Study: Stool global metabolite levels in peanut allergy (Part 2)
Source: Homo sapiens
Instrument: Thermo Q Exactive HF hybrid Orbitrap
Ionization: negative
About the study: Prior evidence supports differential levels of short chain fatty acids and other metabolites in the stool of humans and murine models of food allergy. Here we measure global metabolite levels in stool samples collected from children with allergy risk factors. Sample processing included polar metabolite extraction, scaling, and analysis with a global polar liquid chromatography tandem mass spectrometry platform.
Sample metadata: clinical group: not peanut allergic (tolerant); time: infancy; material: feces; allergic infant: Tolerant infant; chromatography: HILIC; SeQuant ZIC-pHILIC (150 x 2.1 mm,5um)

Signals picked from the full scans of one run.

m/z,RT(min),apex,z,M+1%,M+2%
171.1386,8.67,5.7e4,-,-,-
601.2730,8.67,5.6e4,-,-,-
188.0672,8.67,5.4e4,-,-,-
193.0501,8.67,5.3e4,-,-,-
217.0716,8.67,5.3e4,-,-,-
113.0598,8.67,4.4e4,-,-,-
281.2485,8.70,4.6e4,-,-,-
147.0658,8.70,4.3e4,-,-,-
131.0708,8.70,4.0e4,-,-,-
229.0828,8.72,1.4e5,-,-,-
153.0299,8.72,1.0e5,-,-,-
387.1085,8.72,7.9e4,-,-,-
117.0549,8.72,7.6e4,-,-,-
101.0235,8.72,7.0e4,-,-,-
247.0820,8.72,6.2e4,-,-,-
95.9792,8.72,5.9e4,-,-,-
127.0634,8.72,5.3e4,-,-,-
125.0350,8.74,1.1e5,-,-,-
195.0294,8.74,8.8e4,-,-,-
186.0767,8.74,8.6e4,-,-,-
182.0455,8.74,8.5e4,-,-,-
300.1325,8.74,6.8e4,-,-,-
146.0454,8.74,6.8e4,-,-,-
131.0901,8.74,6.1e4,-,-,-
254.1146,8.74,5.7e4,-,-,-
80.0108,8.74,5.3e4,-,-,-
203.0670,8.74,4.5e4,-,-,-
157.0502,8.78,2.6e5,-,-,-
116.0709,8.78,1.6e5,-,-,-
91.0390,8.78,5.6e4,-,-,-
255.1093,8.78,5.4e4,-,-,-
128.0347,8.78,4.9e4,-,-,-
158.0817,8.78,3.8e4,-,-,-
116.0345,8.80,1.2e5,-,-,-
98.0238,8.80,5.2e4,-,-,-
87.0078,8.80,5.0e4,-,-,-
81.0447,8.80,4.9e4,-,-,-
140.0348,8.80,4.7e4,-,-,-
323.1361,8.82,2.8e5,1,13,-
305.0516,8.82,1.9e5,1,16,-
98.0363,8.82,1.3e5,-,-,-
132.0659,8.82,1.1e5,-,-,-
232.0825,8.82,8.2e4,-,-,-
283.0395,8.82,7.1e4,-,-,-
343.2098,8.82,4.2e4,-,-,-
153.0915,8.82,4.1e4,-,-,-
279.0987,8.82,4.0e4,-,-,-
238.0680,8.82,4.0e4,-,-,-
305.1605,8.82,3.8e4,-,-,-
197.0817,8.85,3.3e5,1,7,-
236.0772,8.85,5.4e4,-,-,-
274.0934,8.87,2.7e5,1,10,-
278.1245,8.87,4.5e4,-,-,-
206.0819,8.87,4.1e4,-,-,-
128.0347,8.87,3.8e4,-,-,-
197.0122,8.89,3.5e5,-,-,-
149.0450,8.89,1.5e5,-,-,-
193.0172,8.89,1.2e5,-,-,-
383.2077,8.89,8.2e4,-,-,-
128.3951,8.89,8.2e4,-,-,-
193.0971,8.89,7.9e4,-,-,-
387.2025,8.89,7.7e4,1,19,-
193.0714,8.89,6.9e4,-,-,-
113.0347,8.89,3.9e4,-,-,-
219.0984,8.92,2.3e5,1,7,-
133.0499,8.92,1.6e5,-,-,-
326.1359,8.92,7.1e4,-,-,-
131.0899,8.92,5.1e4,-,-,-
115.0393,8.92,4.5e4,-,-,-
228.0509,8.92,3.9e4,-,-,-
131.0455,8.94,2.0e5,-,-,-
162.0767,8.94,1.5e5,-,-,-
127.0636,8.94,4.9e4,-,-,-
140.9857,8.96,2.5e5,-,-,-
223.0821,8.96,2.3e5,-,-,-
121.0288,8.96,1.1e5,-,-,-
248.0776,8.96,8.9e4,-,-,-
316.1513,8.96,6.9e4,-,-,-
424.1463,8.96,5.2e4,-,-,-
243.1461,8.96,4.6e4,-,-,-
182.0565,8.96,4.1e4,-,-,-
132.0294,8.96,3.8e4,-,-,-
217.1079,8.99,3.7e5,1,7,-
215.0229,8.99,2.9e5,-,-,-
250.0389,8.99,1.1e5,-,-,-
360.1775,9.01,7.2e4,-,-,-
117.0550,9.01,7.0e4,-,-,-
273.1095,9.01,5.7e4,-,-,-
214.0714,9.01,4.6e4,-,-,-
225.0989,9.01,3.9e4,-,-,-
132.0295,9.04,1.0e5,-,-,-
286.1884,9.04,5.8e4,-,-,-
127.7354,9.04,4.9e4,-,-,-
222.0980,9.06,7.8e4,-,-,-
95.9792,9.06,5.7e4,-,-,-
131.0900,9.06,5.3e4,-,-,-
96.9764,9.06,4.0e4,-,-,-
263.0773,9.08,1.6e5,-,-,-
258.1823,9.08,1.1e5,-,-,-
234.0617,9.08,1.0e5,-,-,-
244.0937,9.08,9.9e4,-,-,-
293.1146,9.08,8.1e4,-,-,-
261.0617,9.08,7.7e4,-,-,-
129.0600,9.08,6.8e4,-,-,-
209.0662,9.08,5.7e4,-,-,-
142.0502,9.08,5.4e4,-,-,-
131.0707,9.08,3.8e4,-,-,-
215.1398,9.12,1.8e5,1,17,-
259.1191,9.12,9.3e4,-,-,-
135.0445,9.12,8.2e4,-,-,-
223.0643,9.12,7.6e4,-,-,-
142.0504,9.12,6.2e4,-,-,-
235.0822,9.12,5.7e4,-,-,-
119.0343,9.12,5.6e4,-,-,-
317.1355,9.12,4.1e4,-,-,-
222.0402,9.12,4.0e4,-,-,-
263.0967,9.12,4.0e4,-,-,-
258.1094,9.12,3.9e4,-,-,-
165.0189,9.14,7.8e4,-,-,-
144.0661,9.14,7.0e4,-,-,-
95.9791,9.14,5.9e4,-,-,-
255.0871,9.14,4.4e4,-,-,-
203.1033,9.14,4.3e4,-,-,-
619.2829,9.14,4.0e4,-,-,-
259.0724,9.16,8.4e4,-,-,-
129.0606,9.16,8.3e4,-,-,-
111.0276,9.16,6.5e4,-,-,-
206.0668,9.16,5.7e4,-,-,-
91.0391,9.16,5.2e4,-,-,-
325.0889,9.16,4.4e4,-,-,-
90.0265,9.16,4.4e4,-,-,-
262.0932,9.19,3.5e5,-,-,-
219.0508,9.19,2.1e5,-,-,-
116.0485,9.19,1.9e5,-,-,-
204.0510,9.19,7.7e4,-,-,-
245.0778,9.21,3.4e5,1,7,-
251.6060,9.21,3.1e5,2,23,-
390.1518,9.21,1.9e5,1,17,-
143.0455,9.21,1.7e5,-,-,-
206.5901,9.21,1.3e5,-,-,-
216.0334,9.21,6.8e4,-,-,-
88.0395,9.21,6.7e4,-,-,-
129.0550,9.21,5.6e4,-,-,-
149.9861,9.21,5.5e4,-,-,-
209.0564,9.24,2.4e5,1,8,-
505.2237,9.24,2.2e5,-,-,-
237.0879,9.24,1.8e5,-,-,-
311.0986,9.24,1.5e5,1,12,6
143.0456,9.24,1.4e5,-,-,-
207.0506,9.24,9.4e4,-,-,-
116.0475,9.24,9.2e4,-,-,-
215.0559,9.24,8.0e4,-,-,-
170.5795,9.24,7.8e4,-,-,-
129.0606,9.24,7.4e4,-,-,-
373.1866,9.24,6.4e4,-,-,-
123.9014,9.24,4.9e4,-,-,-
228.0873,9.24,4.8e4,-,-,-
280.0939,9.24,4.7e4,-,-,-
275.0773,9.24,4.3e4,-,-,-
342.1668,9.24,4.2e4,-,-,-
145.0614,9.24,4.1e4,-,-,-
165.0664,9.26,8.3e4,-,-,-
240.0874,9.26,7.7e4,-,-,-
384.1892,9.26,6.5e4,-,-,-
186.0893,9.26,4.4e4,-,-,-
123.7233,9.26,4.3e4,-,-,-
145.0500,9.26,3.9e4,-,-,-
94.0289,9.28,6.2e4,-,-,-
246.0619,9.28,5.9e4,-,-,-
115.0756,9.31,1.3e5,-,-,-
121.0287,9.31,1.2e5,-,-,-
148.0432,9.31,6.9e4,-,-,-
132.0295,9.31,6.2e4,-,-,-
117.0548,9.31,6.1e4,-,-,-
165.0400,9.31,5.8e4,-,-,-
277.0865,9.31,4.7e4,-,-,-
281.0879,9.31,4.6e4,-,-,-
128.0345,9.31,4.1e4,-,-,-
88.0475,9.31,4.0e4,-,-,-
166.0538,9.33,1.9e5,-,-,-
243.0985,9.33,1.7e5,-,-,-
518.2359,9.33,1.1e5,1,24,-
346.1620,9.33,8.6e4,-,-,-
158.0454,9.33,7.4e4,-,-,-
154.0141,9.33,6.7e4,-,-,-
212.0561,9.33,5.9e4,-,-,-
166.9570,9.33,4.1e4,-,-,-
260.1140,9.33,3.9e4,-,-,-
114.0767,9.33,3.9e4,-,-,-
526.2030,9.33,3.9e4,-,-,-
307.0671,9.35,3.5e5,1,10,-
216.0986,9.35,1.7e5,1,11,-
176.0560,9.35,1.2e5,-,-,-
317.0987,9.35,1.1e5,-,-,-
101.0235,9.35,8.7e4,-,-,-
136.0874,9.35,7.3e4,-,-,-
115.0587,9.35,7.3e4,-,-,-
414.1883,9.35,6.8e4,-,-,-
213.0765,9.35,5.2e4,-,-,-
239.1149,9.35,3.8e4,-,-,-
258.6141,9.38,4.5e4,-,-,-
506.2255,9.38,4.3e4,-,-,-
171.0407,9.40,2.0e5,-,-,-
520.2161,9.40,1.1e5,1,33,-
173.0563,9.43,3.8e5,1,7,-
120.0690,9.43,1.9e5,-,-,-
218.0666,9.43,1.4e5,-,-,-
200.0560,9.43,1.2e5,-,-,-
201.0765,9.43,1.1e5,-,-,-
201.1241,9.43,1.1e5,-,-,-
259.6043,9.43,8.6e4,-,-,-
305.1072,9.43,8.5e4,-,-,-
173.0452,9.43,7.9e4,-,-,-
271.1299,9.43,6.8e4,-,-,-
143.0343,9.43,6.1e4,-,-,-
128.0347,9.43,5.7e4,-,-,-
167.0128,9.43,5.6e4,-,-,-
158.0819,9.43,5.3e4,-,-,-
114.0330,9.43,4.8e4,-,-,-
92.0206,9.43,4.2e4,-,-,-
203.0922,9.46,1.8e5,-,-,-
215.0922,9.46,1.1e5,-,-,-
200.0563,9.46,8.7e4,-,-,-
238.1194,9.46,6.8e4,-,-,-
207.0329,9.46,6.8e4,-,-,-
143.0345,9.46,6.3e4,-,-,-
258.0982,9.46,5.0e4,-,-,-
197.0564,9.46,5.0e4,-,-,-
285.1091,9.46,4.8e4,-,-,-
122.0848,9.46,3.9e4,-,-,-
160.0610,9.48,2.6e5,-,-,-
180.0220,9.48,1.0e5,-,-,-
170.9558,9.48,6.2e4,-,-,-
99.0192,9.48,5.2e4,-,-,-
171.0357,9.48,5.1e4,-,-,-
156.0772,9.51,1.1e5,-,-,-
243.1236,9.51,1.0e5,-,-,-
175.0180,9.51,8.9e4,-,-,-
129.0424,9.51,8.8e4,-,-,-
180.1085,9.51,8.3e4,-,-,-
99.0189,9.51,8.0e4,-,-,-
107.0290,9.51,7.9e4,-,-,-
215.1034,9.51,6.5e4,-,-,-
257.0778,9.51,5.7e4,-,-,-
202.0828,9.51,5.2e4,-,-,-
321.0829,9.51,5.0e4,-,-,-
330.1307,9.51,5.0e4,-,-,-
328.1512,9.51,4.0e4,-,-,-
123.9014,9.51,3.8e4,-,-,-
202.0483,9.54,3.6e5,1,12,-
541.2267,9.54,3.2e5,1,29,-
522.1764,9.54,2.4e5,1,18,-
132.0296,9.54,1.5e5,-,-,-
246.1094,9.54,1.5e5,1,12,-
215.0228,9.54,1.3e5,-,-,-
216.0511,9.54,8.9e4,-,-,-
216.1238,9.54,6.8e4,-,-,-
171.0770,9.54,6.4e4,-,-,-
193.0714,9.54,5.8e4,-,-,-
329.1463,9.54,5.5e4,-,-,-
143.0458,9.54,5.4e4,-,-,-
131.0707,9.54,5.3e4,-,-,-
215.5684,9.54,5.2e4,-,-,-
157.0502,9.54,4.9e4,-,-,-
103.9981,9.54,4.5e4,-,-,-
149.5558,9.54,4.3e4,-,-,-
387.1889,9.54,4.0e4,-,-,-
383.1211,9.54,3.8e4,-,-,-
205.0826,9.56,2.1e5,-,-,-
121.0288,9.56,1.3e5,-,-,-
373.1731,9.56,1.2e5,1,19,-
392.1576,9.56,1.1e5,1,19,-
315.2038,9.56,9.8e4,-,-,-
237.0612,9.56,6.6e4,-,-,-
257.1142,9.56,6.5e4,-,-,-
161.0638,9.56,6.3e4,-,-,-
129.0550,9.56,6.0e4,-,-,-
171.0371,9.56,5.7e4,-,-,-
238.0721,9.56,5.1e4,-,-,-
328.1149,9.56,5.0e4,-,-,-
117.0742,9.56,4.4e4,-,-,-
303.0720,9.56,4.0e4,-,-,-
175.1019,9.58,1.6e5,-,-,-
300.1201,9.58,1.6e5,1,21,-
175.1030,9.58,1.5e5,-,-,-
159.0406,9.58,1.3e5,-,-,-
260.5842,9.58,7.7e4,2,44,-
559.2374,9.58,7.6e4,1,32,-
233.0774,9.58,6.8e4,-,-,-
199.1700,9.58,5.8e4,-,-,-
246.0438,9.58,5.7e4,-,-,-
137.9862,9.58,4.6e4,-,-,-
131.0343,9.58,4.4e4,-,-,-
248.0595,9.58,3.9e4,-,-,-
323.1362,9.61,1.4e5,1,18,-
243.0620,9.61,1.2e5,-,-,-
115.0392,9.61,8.9e4,-,-,-
90.0267,9.61,4.4e4,-,-,-
401.2154,9.61,4.3e4,-,-,-
308.0988,9.61,4.0e4,-,-,-
293.0880,9.63,1.9e5,1,11,-
253.0928,9.63,1.8e5,1,17,-
242.1144,9.63,1.7e5,-,-,-
536.1919,9.63,1.1e5,1,27,-
254.0670,9.63,1.0e5,-,-,-
158.0817,9.63,9.0e4,-,-,-
164.0712,9.63,7.2e4,-,-,-
117.0548,9.63,6.8e4,-,-,-
195.5748,9.63,5.6e4,-,-,-
217.1078,9.63,5.0e4,-,-,-
489.1831,9.63,4.8e4,-,-,-
103.9980,9.63,4.1e4,-,-,-
169.0137,9.63,4.0e4,-,-,-
135.0292,9.66,3.2e5,-,-,-
175.0195,9.66,1.4e5,-,-,-
189.0513,9.66,1.3e5,-,-,-
239.1037,9.66,1.2e5,-,-,-
262.0391,9.66,7.9e4,-,-,-
332.1463,9.66,7.5e4,-,-,-
101.0236,9.66,7.5e4,-,-,-
268.1304,9.66,6.5e4,-,-,-
339.0254,9.66,3.8e4,-,-,-
173.0564,9.68,8.4e4,-,-,-
186.0824,9.68,3.8e4,-,-,-
214.0717,9.70,1.4e5,1,10,-
86.0362,9.70,1.2e5,-,-,-
286.1884,9.70,7.4e4,-,-,-
343.0894,9.70,4.6e4,-,-,-
219.0877,9.70,4.2e4,-,-,-
215.0671,9.73,3.4e5,1,9,-
196.0724,9.73,1.6e5,-,-,-
118.0501,9.73,1.3e5,-,-,-
274.0933,9.73,1.1e5,-,-,-
338.0879,9.73,1.0e5,-,-,-
387.1409,9.73,8.9e4,-,-,-
269.0878,9.73,7.8e4,-,-,-
187.0608,9.73,6.3e4,-,-,-
373.2090,9.73,5.8e4,-,-,-
189.0025,9.73,5.1e4,-,-,-
387.2249,9.73,4.3e4,-,-,-
115.0756,9.75,1.3e5,-,-,-
323.0376,9.75,1.2e5,-,-,-
111.0191,9.75,6.1e4,-,-,-
96.9764,9.75,4.8e4,-,-,-
283.0829,9.75,4.4e4,-,-,-
168.0177,9.75,4.2e4,-,-,-
344.0658,9.75,4.2e4,-,-,-
250.1295,9.75,3.9e4,-,-,-
393.0944,9.77,8.7e4,-,-,-
118.0501,9.79,2.3e5,-,-,-
283.0779,9.79,1.5e5,-,-,-
460.1321,9.79,9.8e4,-,-,-
375.1410,9.79,6.3e4,-,-,-
166.9813,9.79,6.2e4,-,-,-
129.0549,9.79,6.0e4,-,-,-
159.0294,9.79,3.8e4,-,-,-
128.0347,9.79,3.8e4,-,-,-
161.0563,9.82,3.6e5,-,-,-
317.0989,9.82,1.3e5,1,11,-
250.0957,9.82,1.2e5,-,-,-
291.0721,9.82,7.4e4,-,-,-
333.0691,9.82,6.5e4,-,-,-
117.0549,9.82,5.6e4,-,-,-
91.0390,9.82,4.9e4,-,-,-
258.1823,9.84,3.1e5,-,-,-
158.0453,9.84,1.9e5,-,-,-
144.0296,9.84,1.8e5,-,-,-
221.0453,9.84,1.8e5,1,12,-
316.1513,9.84,1.4e5,1,17,-
501.1993,9.84,9.0e4,1,28,-
217.0827,9.84,8.3e4,-,-,-
355.0992,9.84,6.9e4,-,-,-
289.1042,9.84,6.4e4,-,-,-
278.0882,9.84,5.8e4,-,-,-
165.0014,9.84,4.4e4,-,-,-
220.0823,9.87,1.2e5,-,-,-
315.1815,9.87,4.2e4,-,-,-
101.0234,9.90,1.1e5,-,-,-
386.1302,9.90,9.8e4,-,-,-
249.0615,9.90,7.8e4,-,-,-
85.0284,9.90,7.6e4,-,-,-
250.0722,9.90,4.9e4,-,-,-
221.1218,9.90,4.8e4,-,-,-
92.0206,9.90,4.6e4,-,-,-
244.0826,9.90,4.5e4,-,-,-
261.1342,9.90,4.3e4,-,-,-
458.1519,9.90,4.2e4,-,-,-
250.5977,9.90,4.0e4,-,-,-
121.0287,9.92,1.4e5,-,-,-
258.0983,9.92,8.6e4,-,-,-
171.1386,9.92,7.3e4,-,-,-
222.0981,9.92,6.3e4,-,-,-
127.0140,9.92,6.3e4,-,-,-
267.0722,9.92,6.1e4,-,-,-
165.0789,9.92,5.0e4,-,-,-
245.0430,9.92,4.8e4,-,-,-
129.0550,9.92,4.7e4,-,-,-
111.0192,9.92,4.7e4,-,-,-
238.0468,9.92,3.9e4,-,-,-
174.0766,9.92,3.9e4,-,-,-
